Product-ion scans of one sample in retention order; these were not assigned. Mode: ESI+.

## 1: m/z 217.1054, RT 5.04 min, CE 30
m/z	Intensität
50.599	11
217.106	100

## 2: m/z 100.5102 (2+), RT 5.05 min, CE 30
m/z	Intensität
53.442	4
56.965	6
59.061	100
60.045	10
76.585	4
79.018	5
83.086	5
87.503	4
88.111	5
89.416	4
90.974	5
170.817	4

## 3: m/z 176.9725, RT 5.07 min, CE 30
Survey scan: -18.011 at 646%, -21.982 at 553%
m/z	Intensität
42.417	83
42.669	77
43.274	92
54.104	71
56.715	80
60.239	82
65.596	100
73.520	92
104.479	84

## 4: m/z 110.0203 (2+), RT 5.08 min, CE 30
m/z	Intensität
77.999	45
86.007	4
87.004	100
87.506	5
88.004	7
89.507	56
90.009	4
98.512	62
99.014	5
99.512	8
110.020	49
113.964	28
131.975	14
154.991	9

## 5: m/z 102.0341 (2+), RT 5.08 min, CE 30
m/z	Intensität
56.965	35
59.061	37
60.045	8
67.510	12
70.013	30
79.018	100
81.521	35
88.023	23
90.526	85
99.531	14
102.034	95
110.542	10
111.039	16
122.548	17

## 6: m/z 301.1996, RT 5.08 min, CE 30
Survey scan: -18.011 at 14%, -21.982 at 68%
m/z	Intensität
64.079	9
100.959	9
102.091	11
132.827	10
187.045	10
301.200	100

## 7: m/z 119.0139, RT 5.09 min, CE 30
m/z	Intensität
59.073	16
72.081	100
79.111	4
91.054	6

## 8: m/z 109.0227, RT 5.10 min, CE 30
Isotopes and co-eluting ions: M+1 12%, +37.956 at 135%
m/z	Intensität
42.034	21
68.994	3
77.001	3
77.999	40
86.007	9
87.004	100
96.010	5

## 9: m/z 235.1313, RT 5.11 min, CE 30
m/z	Intensität
86.097	100
235.132	29

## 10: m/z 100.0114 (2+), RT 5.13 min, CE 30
m/z	Intensität
52.129	5
59.061	100
60.045	11
61.558	5
64.008	6
111.618	5
175.807	5

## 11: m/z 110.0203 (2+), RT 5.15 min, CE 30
m/z	Intensität
77.999	41
86.007	4
87.004	100
87.506	5
88.004	8
89.507	50
90.008	4
98.512	61
99.014	5
99.512	9
110.020	42
113.964	28
131.975	14
154.991	8

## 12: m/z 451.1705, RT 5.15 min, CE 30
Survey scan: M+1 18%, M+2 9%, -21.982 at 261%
m/z	Intensität
220.087	21
240.232	27
271.960	20
345.287	24
361.145	22
377.135	46
451.167	100

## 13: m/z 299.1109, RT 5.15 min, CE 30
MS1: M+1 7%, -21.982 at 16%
m/z	Intensität
73.354	60
101.794	49
110.997	47
299.108	100

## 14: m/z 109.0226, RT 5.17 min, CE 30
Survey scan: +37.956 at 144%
m/z	Intensität
42.034	22
68.994	3
77.001	4
77.999	41
86.007	10
87.004	100
96.010	4

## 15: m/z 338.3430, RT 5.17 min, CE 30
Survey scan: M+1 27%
m/z	Intensität
57.070	66
69.070	94
71.086	54
83.086	100
95.086	57
97.101	88
149.133	42
221.754	39
223.894	42
243.917	37
283.739	38
338.345	62

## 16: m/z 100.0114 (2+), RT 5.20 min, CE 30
m/z	Intensität
55.018	3
55.055	4
59.061	100
60.045	10
72.045	4
82.029	2
82.066	2
83.013	3
83.086	3
140.011	3

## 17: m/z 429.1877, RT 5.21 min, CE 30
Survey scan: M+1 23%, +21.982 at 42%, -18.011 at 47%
m/z	Intensität
103.950	20
154.051	31
182.082	100
208.060	44
214.772	20

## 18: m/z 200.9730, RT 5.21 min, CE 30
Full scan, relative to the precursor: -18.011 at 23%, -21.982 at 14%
m/z	Intensität
60.942	91
74.098	100
80.927	84
99.026	88

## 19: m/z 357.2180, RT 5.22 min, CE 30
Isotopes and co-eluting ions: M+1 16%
m/z	Intensität
50.809	17
109.231	16
139.051	41
154.421	16
155.989	19
168.671	19
219.175	100

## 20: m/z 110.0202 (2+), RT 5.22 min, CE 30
m/z	Intensität
77.999	42
86.007	3
87.004	100
87.506	6
88.004	8
89.507	50
90.009	4
98.512	60
99.014	5
99.512	10
110.020	43
113.964	27
131.975	14
154.991	8

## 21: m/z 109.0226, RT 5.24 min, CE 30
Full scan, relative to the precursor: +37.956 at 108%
m/z	Intensität
42.034	23
68.994	3
77.001	4
77.999	36
86.007	9
87.004	100
96.010	3
98.014	3
109.023	4

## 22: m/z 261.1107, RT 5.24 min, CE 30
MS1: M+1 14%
m/z	Intensität
51.294	92
87.099	95
92.423	99
114.391	100

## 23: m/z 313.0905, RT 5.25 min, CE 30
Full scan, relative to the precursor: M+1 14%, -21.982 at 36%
m/z	Intensität
57.070	84
71.086	74
193.994	70
224.911	73
313.090	100

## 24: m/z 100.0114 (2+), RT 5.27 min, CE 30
m/z	Intensität
46.035	7
55.055	6
59.061	100
60.045	12
74.422	6
84.586	6
90.647	5

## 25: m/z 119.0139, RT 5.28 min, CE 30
m/z	Intensität
55.054	3
58.065	4
59.073	13
72.081	100
73.084	5
91.054	3

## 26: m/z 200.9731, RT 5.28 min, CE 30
m/z	Intensität
57.070	100
71.086	42
85.102	18
124.942	18

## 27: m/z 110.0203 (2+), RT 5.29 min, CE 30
m/z	Intensität
77.999	42
86.007	3
87.004	100
87.506	5
88.004	11
89.507	52
90.008	4
98.512	59
99.014	5
99.512	11
110.020	48
113.964	27
131.975	13
154.991	8

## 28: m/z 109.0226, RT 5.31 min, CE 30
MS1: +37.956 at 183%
m/z	Intensität
42.034	21
68.994	3
77.001	4
77.999	39
86.007	11
87.004	100
96.010	3

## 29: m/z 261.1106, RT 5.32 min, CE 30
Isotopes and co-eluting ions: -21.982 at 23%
m/z	Intensität
70.157	99
99.681	88
103.704	86
109.392	99
136.845	100

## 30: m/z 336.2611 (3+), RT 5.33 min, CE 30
m/z	Intensität
123.117	70
143.094	34
145.050	19
162.077	12
193.139	16
202.108	100
245.150	16
283.264	52
302.196	26
312.254	46
312.757	17
340.322	87
341.326	19
540.427	12

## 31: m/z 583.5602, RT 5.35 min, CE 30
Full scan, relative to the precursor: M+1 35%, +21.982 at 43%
m/z	Intensität
89.060	5
223.824	4
270.280	14
295.280	14
296.277	100
297.280	9
498.296	3

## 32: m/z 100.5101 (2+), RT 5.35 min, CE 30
m/z	Intensität
52.004	4
59.061	100
60.045	12
72.045	4
79.018	4
116.640	4
155.136	4

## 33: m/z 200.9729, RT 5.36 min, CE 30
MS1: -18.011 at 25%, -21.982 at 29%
m/z	Intensität
57.070	100
67.583	43
99.076	41
109.332	46
116.446	45

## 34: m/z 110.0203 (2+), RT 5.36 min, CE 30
m/z	Intensität
77.999	41
86.007	4
87.004	100
87.505	5
88.004	13
89.507	54
90.507	3
98.512	65
99.014	6
99.512	14
110.020	52
113.964	27
131.975	13
154.991	9

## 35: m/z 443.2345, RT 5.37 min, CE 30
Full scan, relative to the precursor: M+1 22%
m/z	Intensität
443.234	100

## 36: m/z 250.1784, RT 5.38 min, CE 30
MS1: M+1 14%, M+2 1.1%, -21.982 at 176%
m/z	Intensität
167.216	1
250.179	100

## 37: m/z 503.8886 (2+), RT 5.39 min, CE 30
m/z	Intensität
123.117	39
128.108	12
202.108	35
283.265	30
284.186	14
340.323	100
341.328	18
353.293	9
385.270	9
386.867	7
402.214	8
503.891	9
585.378	25
823.608	9

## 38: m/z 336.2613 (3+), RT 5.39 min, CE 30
m/z	Intensität
123.117	100
124.121	13
184.135	12
193.139	35
202.108	62
283.264	54
284.268	11
302.197	36
312.256	16
324.217	12
340.322	98
341.325	17
345.240	12
540.428	12

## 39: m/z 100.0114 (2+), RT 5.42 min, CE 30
m/z	Intensität
48.740	4
50.816	5
56.677	5
59.061	100
60.045	10
98.233	5
107.359	5
180.530	5
191.036	4

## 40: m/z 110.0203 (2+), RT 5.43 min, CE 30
m/z	Intensität
77.999	43
87.004	100
87.505	6
88.004	13
89.507	66
90.009	5
90.507	4
98.512	77
99.014	6
99.512	19
110.020	79
113.964	30
131.975	15
154.991	12

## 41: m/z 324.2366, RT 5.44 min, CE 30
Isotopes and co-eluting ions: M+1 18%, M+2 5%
m/z	Intensität
135.081	100
136.084	5
324.237	2

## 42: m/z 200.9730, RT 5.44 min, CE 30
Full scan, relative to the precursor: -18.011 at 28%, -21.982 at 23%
m/z	Intensität
57.070	100
75.986	53
77.004	57
114.971	85

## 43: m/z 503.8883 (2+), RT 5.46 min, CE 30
m/z	Intensität
123.118	32
131.871	13
151.943	12
202.109	36
283.264	13
284.188	15
340.321	100
341.323	20
354.964	13
429.054	10
503.886	12
585.375	28

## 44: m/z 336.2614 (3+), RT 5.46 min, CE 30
m/z	Intensität
123.117	100
140.144	10
184.134	14
193.139	38
193.640	10
202.108	65
283.264	54
302.197	50
312.255	24
324.218	15
340.322	100
341.326	19
345.239	18
540.427	11

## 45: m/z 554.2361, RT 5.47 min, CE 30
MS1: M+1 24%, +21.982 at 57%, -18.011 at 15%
m/z	Intensität
71.001	17
97.101	15
135.072	15
154.051	49
182.082	100
208.061	52
216.798	15
216.876	17
538.975	17

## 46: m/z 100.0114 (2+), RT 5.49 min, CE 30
m/z	Intensität
55.018	2
55.054	3
59.061	100
60.045	13
72.045	3
83.013	2
83.086	3

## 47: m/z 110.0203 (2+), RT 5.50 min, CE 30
m/z	Intensität
77.999	43
87.004	100
87.506	5
88.004	16
89.507	72
90.507	6
98.512	79
99.014	7
99.512	24
110.020	99
113.964	30
118.528	5
131.975	17
154.991	15

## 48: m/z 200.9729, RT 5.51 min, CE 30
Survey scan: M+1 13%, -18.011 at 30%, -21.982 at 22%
m/z	Intensität
65.006	89
69.980	85
89.086	100
149.111	90

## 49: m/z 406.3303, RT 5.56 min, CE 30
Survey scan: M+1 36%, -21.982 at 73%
m/z	Intensität
68.916	27
72.030	28
83.904	31
109.939	32
184.074	36
215.773	30
360.325	100

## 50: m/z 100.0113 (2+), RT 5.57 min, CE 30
m/z	Intensität
55.018	3
55.054	2
59.061	100
60.045	11
72.081	3
83.013	3
83.086	4

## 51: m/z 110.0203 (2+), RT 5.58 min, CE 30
m/z	Intensität
77.999	38
87.004	100
87.506	5
88.004	18
88.503	5
89.507	65
90.009	5
98.512	87
99.014	6
99.512	26
110.020	97
113.964	29
131.975	15
154.991	15

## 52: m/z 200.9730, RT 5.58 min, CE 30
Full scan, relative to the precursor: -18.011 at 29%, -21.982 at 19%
m/z	Intensität
82.091	65
102.091	83
114.972	100

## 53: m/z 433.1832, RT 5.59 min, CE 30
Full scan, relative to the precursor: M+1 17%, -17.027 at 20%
m/z	Intensität
97.061	45
204.030	56
222.041	87
250.071	64
266.066	100
278.066	50
282.065	47
310.093	58
338.085	49

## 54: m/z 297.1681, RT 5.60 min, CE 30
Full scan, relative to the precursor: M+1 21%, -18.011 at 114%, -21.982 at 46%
m/z	Intensität
149.925	6
282.054	16
297.168	100

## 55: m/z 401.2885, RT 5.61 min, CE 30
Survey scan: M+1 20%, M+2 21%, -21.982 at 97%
m/z	Intensität
201.017	3
249.801	3
401.289	100

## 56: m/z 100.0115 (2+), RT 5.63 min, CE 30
m/z	Intensität
55.018	2
55.054	3
59.061	100
60.045	14
72.045	3
83.013	3
83.086	3

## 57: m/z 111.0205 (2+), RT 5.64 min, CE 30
m/z	Intensität
77.999	40
79.498	33
87.004	91
88.004	55
88.503	100
89.002	13
89.507	47
91.006	36
98.512	56
99.513	60
100.011	75
100.510	17
111.021	36
113.964	25

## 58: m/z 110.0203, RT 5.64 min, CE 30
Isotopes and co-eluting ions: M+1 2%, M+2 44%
m/z	Intensität
42.034	28
68.994	3
77.999	43
86.007	4
87.004	100
88.004	24
90.009	3
96.010	3
97.010	6
98.014	2
99.014	5
100.011	3
110.020	28

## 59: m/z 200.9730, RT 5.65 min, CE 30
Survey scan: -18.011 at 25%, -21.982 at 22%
m/z	Intensität
65.889	100
83.042	98
91.986	91

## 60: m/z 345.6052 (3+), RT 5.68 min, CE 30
m/z	Intensität
123.117	74
143.095	62
202.109	100
226.615	21
241.414	23
311.297	53
368.354	74
568.461	24

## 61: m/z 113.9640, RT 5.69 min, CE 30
m/z	Intensität
42.034	31
44.050	75
72.938	51
90.001	100
91.001	60
99.006	40

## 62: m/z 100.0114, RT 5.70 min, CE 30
m/z	Intensität
42.034	4
43.018	6
59.061	100
60.045	6

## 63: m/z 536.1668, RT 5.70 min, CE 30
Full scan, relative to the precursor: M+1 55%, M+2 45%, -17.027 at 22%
m/z	Intensität
73.047	18
149.046	26
167.056	27
281.054	26
299.062	100
300.063	15
344.978	25
359.029	11
415.037	15

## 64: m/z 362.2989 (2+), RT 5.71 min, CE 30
m/z	Intensität
81.070	13
84.081	6
102.092	100
123.117	52
283.264	43
284.267	8
302.197	41
303.201	6
340.322	76
341.326	17
362.300	6
441.333	7
540.428	19
541.432	7

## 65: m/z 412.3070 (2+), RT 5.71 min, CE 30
m/z	Intensität
95.086	23
97.065	41
109.065	40
123.117	46
145.051	12
184.134	26
202.108	100
283.264	80
312.254	56
312.757	28
324.218	23
340.321	82
341.247	25
341.325	14

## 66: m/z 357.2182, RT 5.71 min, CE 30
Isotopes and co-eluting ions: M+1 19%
m/z	Intensität
67.011	6
121.040	19
139.051	36
219.175	100

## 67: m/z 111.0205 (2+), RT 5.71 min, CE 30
m/z	Intensität
77.999	32
79.498	33
87.004	66
88.004	49
88.503	100
89.002	13
89.507	32
91.006	33
98.512	43
99.512	52
100.011	66
100.510	13
111.021	28
113.964	20

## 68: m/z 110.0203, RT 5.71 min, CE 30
m/z	Intensität
42.034	26
68.993	2
77.999	39
78.999	3
86.007	4
87.004	100
88.004	24
90.008	3
96.010	4
97.010	6
98.014	2
99.014	4
100.011	4
110.020	27

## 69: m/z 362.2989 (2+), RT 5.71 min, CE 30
m/z	Intensität
81.070	14
84.081	6
102.092	100
103.095	5
123.117	52
124.121	6
283.264	41
284.267	12
302.197	34
303.201	9
340.322	64
341.325	22
540.426	13
541.431	7

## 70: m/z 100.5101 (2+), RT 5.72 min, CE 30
m/z	Intensität
46.986	2
51.937	2
52.049	2
54.928	2
59.061	100
59.443	2
60.045	8
62.324	3
72.081	3
195.287	3

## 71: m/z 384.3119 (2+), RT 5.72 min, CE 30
m/z	Intensität
81.070	20
102.092	34
123.117	60
146.118	100
148.897	13
184.074	55
264.269	36
283.263	60
340.321	82
341.323	17
346.224	65
347.227	21
357.302	12
540.427	18

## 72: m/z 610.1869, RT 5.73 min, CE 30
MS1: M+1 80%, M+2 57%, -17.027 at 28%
m/z	Intensität
73.047	39
91.058	32
114.074	19
149.046	20
167.056	26
221.087	30
239.096	38
281.053	20
285.010	61
299.063	41
355.070	100
356.074	16
418.996	22
552.225	14

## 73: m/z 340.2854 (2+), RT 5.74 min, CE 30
m/z	Intensität
81.070	21
83.086	11
84.081	12
97.101	13
102.092	13
123.117	63
140.144	27
258.171	100
259.174	16
283.264	90
284.268	20
380.280	16
397.307	23
398.309	9

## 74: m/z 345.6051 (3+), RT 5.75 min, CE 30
m/z	Intensität
123.117	96
143.094	14
193.139	45
193.641	9
202.108	72
284.185	9
302.197	38
311.296	47
312.299	9
324.218	13
326.270	15
368.354	100
369.357	19
568.460	16

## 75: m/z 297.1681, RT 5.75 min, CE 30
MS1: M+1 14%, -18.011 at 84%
m/z	Intensität
58.951	4
133.065	5
225.146	12
297.168	100

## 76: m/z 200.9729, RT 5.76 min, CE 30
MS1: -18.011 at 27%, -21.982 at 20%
m/z	Intensität
48.752	90
49.270	86
51.300	79
58.325	94
67.259	88
152.684	89
175.861	100
184.438	96

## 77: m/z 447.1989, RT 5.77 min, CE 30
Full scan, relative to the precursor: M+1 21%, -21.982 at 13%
m/z	Intensität
118.915	47
208.164	53
218.045	79
222.041	69
268.083	80
280.081	89
292.085	59
296.115	100

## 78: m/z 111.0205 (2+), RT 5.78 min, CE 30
m/z	Intensität
77.999	27
79.498	34
87.004	70
88.005	49
88.503	100
89.507	32
90.507	14
91.006	36
98.512	37
99.513	55
100.011	67
100.510	16
111.021	36
113.964	19

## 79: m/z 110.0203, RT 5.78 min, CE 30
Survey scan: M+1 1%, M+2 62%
m/z	Intensität
42.034	26
68.994	3
77.999	37
78.999	3
86.007	4
87.004	100
88.004	24
91.006	3
96.010	5
97.010	6
98.014	3
99.014	5
100.011	4
110.020	28

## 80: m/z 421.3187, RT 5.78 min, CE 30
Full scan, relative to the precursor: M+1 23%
m/z	Intensität
376.261	100
377.264	17

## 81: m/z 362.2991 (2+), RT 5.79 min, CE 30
m/z	Intensität
81.070	24
102.092	100
123.118	44
192.334	13
212.803	15
283.265	62
302.199	49
340.321	99
387.203	15
550.152	15

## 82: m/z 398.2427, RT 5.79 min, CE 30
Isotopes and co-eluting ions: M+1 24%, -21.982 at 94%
m/z	Intensität
184.074	4
264.269	2
265.272	1
398.242	100

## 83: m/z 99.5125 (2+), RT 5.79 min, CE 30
m/z	Intensität
45.499	4
59.061	100
60.045	9
60.071	4
72.044	5
77.355	4
101.071	19
104.250	4
124.102	4

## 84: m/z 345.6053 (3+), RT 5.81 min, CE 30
m/z	Intensität
123.117	100
140.143	11
184.135	12
193.139	46
202.108	68
302.198	49
311.296	56
312.298	12
324.218	18
326.271	24
326.774	11
368.354	92
369.357	24
568.458	14

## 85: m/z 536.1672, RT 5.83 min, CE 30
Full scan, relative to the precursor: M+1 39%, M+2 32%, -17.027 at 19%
m/z	Intensität
91.058	11
114.074	12
149.046	18
167.056	28
190.072	12
239.096	10
281.052	21
299.063	100
300.063	17
322.081	10
344.978	23
359.029	15
367.993	10
415.038	15

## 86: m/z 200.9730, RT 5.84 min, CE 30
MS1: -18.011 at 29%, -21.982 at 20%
m/z	Intensität
79.046	83
80.100	100
156.982	90
160.168	91

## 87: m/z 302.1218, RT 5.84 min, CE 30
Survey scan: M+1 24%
m/z	Intensität
91.055	100
139.907	6

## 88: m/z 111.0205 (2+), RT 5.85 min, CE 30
m/z	Intensität
77.999	25
79.498	34
87.004	58
88.004	46
88.503	100
89.507	23
91.006	30
97.010	13
98.512	32
99.513	50
100.011	63
100.510	13
111.021	26
113.964	18

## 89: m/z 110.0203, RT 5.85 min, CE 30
m/z	Intensität
42.034	28
77.999	39
78.999	3
86.007	4
87.004	100
88.004	31
90.009	3
91.006	3
96.009	4
97.010	8
98.014	4
99.014	4
100.012	4
110.020	31

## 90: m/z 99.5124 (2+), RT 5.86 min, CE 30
m/z	Intensität
59.061	100
60.045	9
83.013	2
83.086	4
101.071	18
101.108	2

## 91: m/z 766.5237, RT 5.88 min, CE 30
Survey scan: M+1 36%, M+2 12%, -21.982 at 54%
m/z	Intensität
99.035	4
154.939	4
184.075	4
419.281	4
437.194	100
437.266	6
438.201	14
449.494	4
617.081	4
655.404	4
766.520	7

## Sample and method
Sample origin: Acinetobacter johnsonii
MS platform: Thermo Orbitrap Exploris 120
Sample: strain: isolate F22; method: positive ion mode; material: sterilized milk culture; treatment: psychrophilic isolate inoculated, 6.5 C for 10 days; group: psychrophile; chromatography: Reversed phase; ACQUITY UPLC HSS T3 (150 x 2.1mm,1.8um)
Study: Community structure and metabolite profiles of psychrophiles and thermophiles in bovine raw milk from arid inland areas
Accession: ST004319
